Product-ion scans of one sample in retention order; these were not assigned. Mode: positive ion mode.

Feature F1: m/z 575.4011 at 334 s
| m/z | I(rel) |
| ---: | ---: |
| 288.9194 | 4 |
| 451.2818 | 18 |
| 452.2885 | 7 |
| 453.2787 | 7 |
| 495.2699 | 100 |
| 496.2743 | 33 |
| 497.2847 | 10 |
| 516.2298 | 7 |

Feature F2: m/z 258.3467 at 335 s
| m/z | I(rel) |
| ---: | ---: |
| 123.1119 | 73 |
| 146.1294 | 59 |
| 149.1346 | 56 |
| 163.1443 | 55 |
| 169.0137 | 56 |
| 177.8784 | 100 |
| 178.9494 | 67 |
| 189.0376 | 55 |
| 218.0107 | 59 |
| 225.0054 | 64 |
| 231.0265 | 55 |
| 235.8939 | 79 |
| 239.2368 | 55 |
| 247.1242 | 53 |
| 247.2275 | 59 |
| 256.1194 | 71 |
| 256.2763 | 76 |
| 256.3108 | 92 |

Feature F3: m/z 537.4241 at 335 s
| m/z | I(rel) |
| ---: | ---: |
| 137.1273 | 4 |
| 163.0782 | 7 |
| 183.0263 | 4 |
| 217.0481 | 4 |
| 263.1827 | 5 |
| 390.2710 | 5 |
| 451.2752 | 14 |
| 452.2787 | 8 |
| 455.2617 | 5 |
| 488.3416 | 6 |
| 495.2703 | 100 |
| 496.2744 | 23 |
| 497.2845 | 7 |
| 507.5129 | 5 |
| 516.2916 | 6 |
| 523.2899 | 4 |

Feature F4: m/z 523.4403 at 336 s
| m/z | I(rel) |
| ---: | ---: |
| 144.0204 | 52 |
| 148.9815 | 48 |
| 155.0334 | 50 |
| 160.0332 | 53 |
| 173.0210 | 44 |
| 187.1464 | 58 |
| 189.0151 | 58 |
| 193.0585 | 44 |
| 199.0540 | 53 |
| 209.0383 | 47 |
| 218.0959 | 48 |
| 218.9224 | 48 |
| 255.2158 | 58 |
| 282.9373 | 51 |
| 311.2480 | 44 |
| 357.2510 | 61 |
| 362.2697 | 49 |
| 383.2821 | 57 |
| 394.2355 | 48 |
| 395.2357 | 49 |
| 400.8689 | 47 |
| 419.2046 | 57 |
| 424.2675 | 49 |
| 464.2982 | 59 |
| 465.2527 | 63 |
| 468.3070 | 63 |
| 479.2808 | 53 |
| 481.2907 | 80 |
| 483.3078 | 90 |
| 484.2802 | 46 |
| 507.2843 | 48 |
| 508.2932 | 47 |
| 509.2928 | 100 |
| 520.3506 | 62 |
| 521.3080 | 57 |
| 521.7677 | 57 |

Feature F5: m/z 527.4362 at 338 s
| m/z | I(rel) |
| ---: | ---: |
| 173.0202 | 31 |
| 197.0373 | 11 |
| 201.1565 | 11 |
| 209.0395 | 14 |
| 217.0421 | 14 |
| 228.0510 | 12 |
| 231.1383 | 10 |
| 235.0511 | 14 |
| 242.0921 | 11 |
| 247.1304 | 11 |
| 292.9411 | 10 |
| 296.7679 | 12 |
| 351.1983 | 13 |
| 422.1919 | 11 |
| 423.2474 | 10 |
| 432.2361 | 10 |
| 435.8291 | 14 |
| 447.2485 | 47 |
| 448.2552 | 36 |
| 449.2527 | 12 |
| 465.2749 | 12 |
| 465.3042 | 26 |
| 468.2982 | 16 |
| 471.2957 | 11 |
| 483.3033 | 27 |
| 484.2991 | 16 |
| 489.1332 | 10 |
| 495.2749 | 11 |
| 504.2546 | 15 |
| 507.7414 | 13 |
| 509.2796 | 34 |
| 510.2843 | 17 |
| 514.6245 | 10 |
| 524.3132 | 20 |
| 524.3523 | 10 |
| 525.2807 | 100 |

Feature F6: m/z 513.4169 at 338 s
| m/z | I(rel) |
| ---: | ---: |
| 133.0982 | 16 |
| 139.0939 | 18 |
| 148.0116 | 15 |
| 175.1527 | 15 |
| 179.1011 | 15 |
| 187.0483 | 19 |
| 190.9766 | 17 |
| 195.1347 | 17 |
| 201.1650 | 15 |
| 225.0411 | 15 |
| 231.2079 | 19 |
| 244.1770 | 18 |
| 249.1207 | 19 |
| 257.2287 | 15 |
| 260.2501 | 16 |
| 271.2129 | 20 |
| 273.2246 | 24 |
| 285.2177 | 17 |
| 345.9380 | 15 |
| 361.2477 | 16 |
| 365.1194 | 16 |
| 397.2675 | 15 |
| 400.1520 | 18 |
| 422.2819 | 16 |
| 437.2616 | 19 |
| 439.2795 | 15 |
| 447.2412 | 27 |
| 451.2709 | 21 |
| 469.2878 | 100 |
| 470.2939 | 48 |
| 471.3561 | 19 |
| 483.2890 | 15 |
| 493.7914 | 20 |
| 497.2908 | 51 |
| 511.0421 | 16 |
| 511.2608 | 35 |

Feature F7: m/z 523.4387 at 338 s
| m/z | I(rel) |
| ---: | ---: |
| 152.0795 | 17 |
| 159.0780 | 14 |
| 159.1182 | 14 |
| 163.0451 | 15 |
| 171.0635 | 18 |
| 173.0178 | 23 |
| 177.1333 | 15 |
| 189.0231 | 19 |
| 204.0852 | 19 |
| 210.0464 | 19 |
| 239.0983 | 16 |
| 251.0540 | 17 |
| 261.9638 | 16 |
| 273.2188 | 16 |
| 282.9505 | 15 |
| 311.2361 | 15 |
| 319.1681 | 15 |
| 392.2545 | 15 |
| 400.9245 | 19 |
| 413.2775 | 14 |
| 437.3073 | 15 |
| 439.2712 | 18 |
| 447.2493 | 100 |
| 448.2494 | 28 |
| 451.2498 | 25 |
| 459.7985 | 14 |
| 465.2567 | 18 |
| 465.2913 | 25 |
| 466.2595 | 19 |
| 480.2755 | 21 |
| 482.2441 | 17 |
| 483.3079 | 26 |
| 503.3397 | 23 |
| 507.2662 | 16 |
| 507.4948 | 16 |
| 509.2874 | 28 |

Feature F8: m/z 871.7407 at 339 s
| m/z | I(rel) |
| ---: | ---: |
| 173.0197 | 11 |
| 175.0302 | 6 |
| 297.2186 | 5 |
| 447.2490 | 100 |
| 447.3110 | 5 |
| 448.2539 | 19 |
| 449.2525 | 10 |
| 465.2668 | 5 |

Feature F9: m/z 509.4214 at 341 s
| m/z | I(rel) |
| ---: | ---: |
| 134.1053 | 8 |
| 149.0230 | 14 |
| 150.0267 | 7 |
| 173.0187 | 16 |
| 175.0792 | 7 |
| 183.1154 | 8 |
| 185.0321 | 7 |
| 208.0730 | 7 |
| 214.0714 | 8 |
| 215.0799 | 8 |
| 235.0575 | 8 |
| 244.2924 | 10 |
| 277.1371 | 7 |
| 281.1297 | 10 |
| 330.2619 | 7 |
| 368.9051 | 7 |
| 377.2141 | 7 |
| 425.2521 | 8 |
| 427.5202 | 7 |
| 439.2927 | 8 |
| 441.2556 | 7 |
| 447.2487 | 26 |
| 448.2553 | 12 |
| 450.2492 | 11 |
| 459.2714 | 12 |
| 465.2942 | 100 |
| 466.3065 | 28 |
| 467.2995 | 10 |
| 469.2578 | 12 |
| 469.2957 | 17 |
| 470.2922 | 7 |
| 471.2982 | 8 |
| 473.2915 | 11 |
| 488.3102 | 16 |
| 489.3245 | 7 |
| 507.3294 | 7 |

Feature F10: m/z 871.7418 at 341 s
| m/z | I(rel) |
| ---: | ---: |
| 173.0206 | 10 |
| 297.2202 | 8 |
| 447.2494 | 100 |
| 448.2510 | 24 |
| 449.2580 | 6 |

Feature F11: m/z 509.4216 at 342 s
| m/z | I(rel) |
| ---: | ---: |
| 110.1044 | 4 |
| 187.1439 | 8 |
| 196.0673 | 7 |
| 275.2297 | 5 |
| 324.1719 | 4 |
| 359.0506 | 7 |
| 447.2535 | 9 |
| 448.2520 | 6 |
| 449.2516 | 5 |
| 450.2661 | 4 |
| 459.2668 | 6 |
| 460.2944 | 5 |
| 465.2980 | 100 |
| 466.3012 | 47 |
| 467.3054 | 8 |
| 469.2998 | 6 |
| 470.2885 | 11 |
| 477.2851 | 6 |
| 488.3105 | 6 |
| 491.2885 | 9 |
| 507.2491 | 4 |
| 507.3280 | 7 |

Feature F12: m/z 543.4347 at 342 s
| m/z | I(rel) |
| ---: | ---: |
| 153.0499 | 8 |
| 190.9981 | 5 |
| 297.2221 | 5 |
| 383.2280 | 4 |
| 439.2455 | 100 |
| 440.2488 | 41 |
| 457.2579 | 4 |
| 463.2831 | 4 |
| 465.2243 | 11 |
| 466.2223 | 4 |
| 471.2375 | 5 |
| 497.2513 | 26 |
| 498.2536 | 8 |
| 499.3032 | 6 |
| 501.2994 | 5 |
| 511.2685 | 7 |
| 512.2772 | 5 |
| 513.2748 | 7 |

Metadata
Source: Cyanobacteria
Acquired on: maXis
Preparation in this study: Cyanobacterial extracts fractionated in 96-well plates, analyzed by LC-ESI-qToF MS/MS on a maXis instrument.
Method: LC-ESI-qToF MS/MS, maXis
Title: Cyanobacteria
MassIVE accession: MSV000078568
